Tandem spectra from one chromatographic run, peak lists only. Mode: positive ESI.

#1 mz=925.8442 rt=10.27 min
575.502, 7; 576.506, 12; 577.518, 22; 578.522, 54; 579.525, 59; 580.528, 37; 598.491, 8; 599.503, 10
600.506, 19; 601.518, 21; 602.522, 36; 604.536, 9; 624.506, 7; 625.516, 35; 626.521, 57; 627.535, 29
628.537, 58; 630.552, 13; 651.529, 23; 652.534, 34; 890.766, 11; 908.775, 100

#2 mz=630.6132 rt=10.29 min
250.254, 2; 252.272, 2; 262.252, 14; 264.268, 17; 280.267, 2; 282.280, 3; 368.393, 1; 600.609, 2
612.606, 6; 630.619, 100

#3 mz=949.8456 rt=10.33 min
311.237, 6; 603.535, 65; 604.539, 100; 627.534, 5; 628.538, 10; 647.504, 9; 648.507, 21; 649.520, 10
650.523, 22; 651.535, 7; 652.538, 16; 932.778, 31

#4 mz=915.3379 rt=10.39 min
609.865, 8; 610.871, 66; 611.878, 68; 612.884, 48; 613.890, 20; 614.893, 3; 915.330, 100

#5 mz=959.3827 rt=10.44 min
59.062, 4; 88.113, 6; 102.128, 12; 103.132, 1; 603.526, 2; 611.875, 2; 654.617, 6; 655.615, 1
905.758, 15; 959.377, 100

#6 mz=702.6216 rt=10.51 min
147.116, 4; 161.133, 4; 255.212, 6; 369.352, 39; 381.352, 40; 383.368, 100; 702.614, 63

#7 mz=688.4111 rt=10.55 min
133.085, 14; 147.111, 9; 177.110, 11; 227.129, 7; 259.237, 6; 265.166, 5; 369.349, 100; 397.206, 8
415.226, 8; 503.300, 56; 503.317, 50; 653.436, 5; 653.490, 10; 688.416, 18

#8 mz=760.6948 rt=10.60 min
88.113, 69; 184.073, 100; 185.076, 6; 760.695, 67

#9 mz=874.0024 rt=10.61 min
551.505, 5; 573.500, 6; 574.494, 21; 575.508, 34; 575.530, 12; 576.510, 100; 577.542, 5; 578.509, 18
591.516, 7; 591.547, 5; 599.491, 7; 599.505, 13; 600.483, 8; 600.507, 35; 602.524, 17; 603.537, 18
616.620, 5; 617.503, 4; 772.569, 5; 786.596, 25; 856.739, 28; 856.767, 17

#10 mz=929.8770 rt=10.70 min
577.519, 30; 578.522, 49; 580.538, 16; 599.504, 20; 600.506, 35; 601.519, 13; 602.520, 26; 603.533, 17
604.538, 32; 605.549, 19; 606.554, 50; 627.532, 31; 628.539, 57; 629.550, 47; 630.554, 91; 631.565, 41
632.569, 73; 634.583, 17; 655.566, 26; 656.569, 60; 894.795, 18; 912.807, 100

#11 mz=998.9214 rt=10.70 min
88.113, 11; 100.113, 1; 995.731, 1; 998.909, 100

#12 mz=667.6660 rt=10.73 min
147.117, 4; 161.133, 5; 369.351, 84; 370.354, 100

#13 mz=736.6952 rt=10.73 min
88.077, 6; 88.113, 74; 178.998, 4; 431.281, 11; 683.559, 9; 701.571, 13; 701.599, 4; 718.745, 6
719.530, 4; 736.694, 100

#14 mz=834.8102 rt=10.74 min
184.073, 5; 535.508, 11; 537.525, 100; 561.523, 85; 563.534, 8; 575.504, 24; 577.521, 10; 589.555, 6
817.769, 9

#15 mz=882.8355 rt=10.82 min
551.504, 3; 552.508, 6; 553.513, 4; 577.517, 4; 578.519, 2; 579.529, 8; 580.529, 9; 581.538, 10
582.543, 7; 583.544, 4; 605.546, 3; 606.548, 1; 607.559, 6; 608.563, 15; 609.568, 15; 865.805, 1
882.830, 100

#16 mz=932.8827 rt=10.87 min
575.497, 6; 576.506, 6; 577.514, 9; 601.518, 9; 602.522, 34; 603.532, 97; 604.539, 20; 605.544, 30
606.553, 7; 607.559, 9; 629.551, 7; 630.554, 26; 631.563, 73; 632.569, 44; 633.578, 100; 634.584, 43
635.591, 79; 658.585, 8; 659.591, 17; 661.605, 4; 897.817, 4; 915.829, 27

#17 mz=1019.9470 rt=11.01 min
369.352, 24; 937.816, 79; 1019.946, 100

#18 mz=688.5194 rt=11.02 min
89.059, 2; 133.090, 2; 177.111, 3; 353.215, 1; 369.351, 24; 397.238, 3; 415.243, 2; 459.285, 1
483.367, 1; 483.395, 1; 485.315, 1; 503.307, 17; 647.571, 7; 653.457, 2; 671.483, 3; 671.689, 4
688.516, 100

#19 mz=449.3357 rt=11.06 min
59.063, 52; 88.114, 4; 89.115, 3; 102.127, 11; 350.329, 3; 362.229, 7; 449.342, 100

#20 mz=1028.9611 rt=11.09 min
88.113, 10; 100.114, 1; 635.931, 1; 636.949, 1; 1028.954, 100

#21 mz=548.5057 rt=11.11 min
88.114, 9; 102.131, 14; 107.049, 13; 149.058, 35; 163.114, 6; 167.069, 21; 219.179, 5; 419.350, 84
475.417, 100; 489.247, 5; 531.275, 5; 531.392, 11; 531.463, 5; 531.477, 19; 548.509, 86

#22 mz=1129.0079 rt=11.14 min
549.494, 1; 551.496, 2; 573.491, 2; 575.502, 18; 577.523, 5; 599.497, 1; 601.515, 2; 603.530, 1
827.728, 2; 829.729, 9; 831.741, 14; 855.742, 24; 883.775, 2; 1111.943, 1; 1111.989, 3; 1129.007, 100

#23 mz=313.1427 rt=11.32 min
88.113, 7; 91.055, 67; 102.128, 5; 105.029, 6; 149.024, 100; 187.027, 5; 205.086, 24; 221.163, 7
269.034, 16; 296.192, 9; 313.145, 58

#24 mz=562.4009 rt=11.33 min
88.113, 24; 102.123, 1; 132.143, 1; 245.137, 1; 359.188, 1; 475.281, 2; 482.403, 3; 527.392, 2
545.370, 4; 545.383, 2; 562.400, 100

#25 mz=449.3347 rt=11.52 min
59.063, 38; 88.113, 3; 102.129, 5; 449.341, 100

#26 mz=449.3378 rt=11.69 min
59.063, 48; 88.113, 2; 102.128, 4; 449.341, 100

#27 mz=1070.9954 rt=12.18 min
575.503, 4; 577.519, 1; 601.516, 1; 603.533, 7; 659.598, 1; 685.611, 3; 687.627, 3; 713.644, 1
769.706, 3; 771.723, 12; 773.738, 10; 797.738, 5; 799.755, 1; 1053.978, 3; 1071.004, 100

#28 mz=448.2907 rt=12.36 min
88.113, 28; 102.128, 13; 149.022, 6; 150.027, 4; 167.036, 1; 285.238, 2; 327.956, 2; 366.107, 6
370.946, 1; 378.920, 2; 388.015, 1; 388.044, 2; 388.218, 3; 413.291, 12; 413.327, 2; 413.348, 1
431.304, 3; 448.293, 100

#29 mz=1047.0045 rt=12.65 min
549.489, 1; 577.516, 20; 605.548, 1; 745.705, 2; 747.719, 23; 773.738, 17; 775.752, 1; 1047.005, 100

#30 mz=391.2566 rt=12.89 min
149.023, 100; 167.034, 13; 279.160, 8

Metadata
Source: Rattus norvegicus
Method: RP LC-QTOF
Strain: low capacity runner (LCR)
Material: plasma
Time: 14 week of age
Treatment: untrained control
Sex: Male
Data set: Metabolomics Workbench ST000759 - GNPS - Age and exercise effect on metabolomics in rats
